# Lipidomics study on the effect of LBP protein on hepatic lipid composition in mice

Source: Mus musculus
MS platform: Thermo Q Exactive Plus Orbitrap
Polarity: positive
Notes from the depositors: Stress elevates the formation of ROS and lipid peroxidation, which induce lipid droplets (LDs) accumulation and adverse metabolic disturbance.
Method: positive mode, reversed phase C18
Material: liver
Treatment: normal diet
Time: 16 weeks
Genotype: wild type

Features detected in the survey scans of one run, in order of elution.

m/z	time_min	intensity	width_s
247.1702	19.28	7.8e4	31
219.1391	19.28	7.2e4	21
278.2490	19.28	6.8e4	21
219.2118	19.30	1.2e5	85
956.8535	19.30	8.1e4	82
297.1709	19.30	7.8e4	96
265.1447	19.30	6.9e4	26
609.4556	19.30	6.0e4	7
1007.6567	19.32	9.6e4	82
222.1499	19.32	6.3e4	21
351.2544	19.34	7.7e4	78
381.2188	19.34	7.5e4	19
227.1653	19.34	7.5e4	25
225.1860	19.37	9.2e4	89
584.5280	19.37	9.0e4	92
280.0728	19.37	8.5e4	81
245.1759	19.37	8.4e4	82
587.5471	19.39	1.1e5	96
310.3117	19.39	7.5e4	15
246.1711	19.39	6.1e4	12
369.3011	19.39	6.1e4	8
311.1276	19.41	3.4e5	86
355.3416	19.41	7.7e4	16
235.1340	19.41	7.1e4	34
387.3276	19.41	6.5e4	34
201.1131	19.41	6.5e4	14
233.1547	19.41	6.2e4	17
414.2715	19.41	6.0e4	18
933.8699	19.41	5.7e4	9
404.3026	19.44	7.1e4	52
505.3948	19.44	6.8e4	10
371.3174	19.44	6.7e4	32
311.1863	19.44	6.6e4	12
801.6977	19.46	1.7e5	89
370.3332	19.46	9.8e4	107
300.2182	19.46	8.4e4	78
1035.6872	19.46	5.9e4	8
882.7685	19.48	2.5e5	18
447.3495	19.48	9.4e4	85
227.2075	19.48	8.8e4	21
976.9316	19.48	7.2e4	15
258.2076	19.48	6.8e4	15
611.5478	19.48	6.6e4	19
246.2439	19.48	5.8e4	26
453.2311	19.48	5.8e4	7
275.1191	19.50	2.0e5	170
285.1553	19.50	1.3e5	85
640.5902	19.50	1.2e5	38
295.1546	19.50	7.9e4	94
614.5394	19.50	7.4e4	16
432.3339	19.50	7.0e4	15
380.3387	19.50	6.9e4	45
385.3496	19.50	6.1e4	12
360.2759	19.50	5.7e4	14
329.2701	19.53	1.2e5	98
581.5442	19.53	8.7e4	41
647.4623	19.53	6.9e4	26
312.2630	19.53	6.3e4	8
915.7190	19.55	1.4e5	82
843.7452	19.55	9.8e4	85
887.6887	19.55	8.0e4	53
575.5060	19.55	7.5e4	82
462.3448	19.55	7.2e4	23
213.1859	19.55	6.4e4	25
260.1868	19.55	6.2e4	12
342.3009	19.57	7.2e4	19
277.1810	19.57	6.9e4	14
681.4883	19.57	6.7e4	58
455.3389	19.57	6.6e4	41
832.7394	19.60	1.1e5	84
614.1847	19.60	8.2e4	22
282.2521	19.60	8.1e4	63
370.2968	19.60	8.0e4	56
216.1605	19.60	6.3e4	25
211.0975	19.60	6.1e4	33
270.0440	19.62	9.1e4	80
371.3173	19.62	6.3e4	22
875.7931	19.64	4.2e5	5
902.8200	19.64	2.8e5	5
879.7480	19.64	2.2e5	5
853.7316	19.64	1.5e5	84
572.4912	19.64	1.2e5	96
942.7386	19.64	9.9e4	80
916.7221	19.64	8.0e4	77
702.5406	19.64	7.4e4	40
654.5706	19.64	6.9e4	52
810.7583	19.64	6.8e4	11
223.2067	19.64	5.8e4	18
239.2017	19.66	1.1e5	103
207.1754	19.66	8.1e4	85
547.4056	19.66	8.0e4	36
917.7192	19.66	7.9e4	23
287.1505	19.66	6.2e4	10
355.3415	19.66	6.1e4	8
260.1505	19.69	7.3e4	44
609.4558	19.69	7.1e4	17
456.3932	19.69	6.9e4	34
259.1186	19.69	6.8e4	11
565.9139	19.71	1.1e5	82
588.4774	19.71	6.2e4	12
556.4443	19.73	1.8e5	89
374.2916	19.73	8.0e4	47
872.7234	19.73	7.0e4	12
229.1808	19.73	6.7e4	18
227.2074	19.76	8.4e4	34
283.1550	19.76	7.6e4	14
316.2132	19.76	7.0e4	17
265.1447	19.78	7.6e4	11
227.1651	19.78	6.8e4	10
657.5893	19.78	6.5e4	8
280.1638	19.80	8.7e4	63
387.3275	19.80	7.2e4	34
569.9084	19.80	6.9e4	42
544.4235	19.80	6.2e4	10
505.3947	19.82	8.7e4	54
639.5789	19.82	7.8e4	19
310.3117	19.82	7.5e4	11
247.1702	19.82	7.1e4	59
440.4121	19.82	6.7e4	32
232.1177	19.85	7.4e4	19
311.1864	19.85	6.7e4	22
614.4871	19.87	1.7e5	63
399.3489	19.87	9.0e4	91
827.7139	19.87	8.9e4	71
854.7346	19.87	7.8e4	32
976.9315	19.87	7.2e4	14
760.2239	19.87	6.5e4	29
237.1131	19.87	5.8e4	7
688.5947	19.89	9.0e4	34
249.1497	19.89	7.4e4	44
312.2630	19.89	7.1e4	30
397.2967	19.89	6.7e4	12
273.2071	19.89	6.2e4	21
468.3920	19.92	2.0e5	165
640.5906	19.92	8.3e4	42
917.7196	19.92	7.1e4	31
366.1998	19.94	1.9e5	155
919.8489	19.94	1.4e5	85
344.2294	19.94	1.3e5	156
342.1928	19.94	1.0e5	85
891.8171	19.94	9.2e4	58
275.2787	19.94	7.3e4	81
223.2067	19.94	6.6e4	18
470.4092	19.94	5.9e4	15
316.2859	19.96	1.3e5	104
500.3973	19.96	7.9e4	48
252.2334	19.98	9.6e4	94
327.2907	19.98	9.5e4	96
216.0692	19.98	9.4e4	22
1035.6874	19.98	6.9e4	21
313.2174	19.98	6.1e4	10
852.8826	19.98	6.1e4	25
220.0152	19.98	5.9e4	8
644.4993	20.01	6.3e4	11
301.5441	20.03	1.4e5	23
483.4106	20.03	9.5e4	85
571.4637	20.03	8.9e4	62
272.2595	20.03	8.0e4	67
293.2488	20.03	7.7e4	8
992.9619	20.03	6.6e4	17
372.3124	20.03	6.2e4	21
1722.5686	20.03	6.0e4	8
473.2670	20.05	9.0e4	41
337.2382	20.05	7.4e4	21
207.1026	20.05	6.9e4	22
427.3075	20.05	6.4e4	15
489.4005	20.08	8.2e4	77
292.2282	20.08	8.0e4	37
685.4397	20.08	7.9e4	55
1664.4982	20.08	7.4e4	18
283.1552	20.08	6.2e4	33
614.1849	20.08	5.9e4	14
609.4563	20.10	7.3e4	23
518.3717	20.10	6.0e4	15
219.1754	20.10	5.8e4	15
208.1343	20.12	7.2e4	21
277.1810	20.12	7.0e4	27
367.2487	20.12	7.0e4	48
712.6487	20.12	5.7e4	23
371.3173	20.14	7.7e4	19
211.1703	20.14	7.5e4	47
244.1920	20.14	7.2e4	59
537.1689	20.14	6.1e4	12
233.2276	20.14	6.0e4	32
415.2134	20.17	1.0e5	85
221.1912	20.17	8.1e4	93
281.1394	20.17	6.9e4	12
256.2364	20.17	6.5e4	34
233.1547	20.17	5.8e4	23
229.1809	20.17	5.8e4	19
215.0926	20.17	5.7e4	14
640.5547	20.19	1.0e5	91
404.3027	20.19	8.4e4	30
300.2910	20.19	6.8e4	30
265.1447	20.19	6.2e4	32
321.2428	20.19	5.9e4	44
642.5694	20.19	5.8e4	24
230.1028	20.21	9.6e4	88
639.5788	20.21	8.1e4	14
469.3547	20.21	6.7e4	21
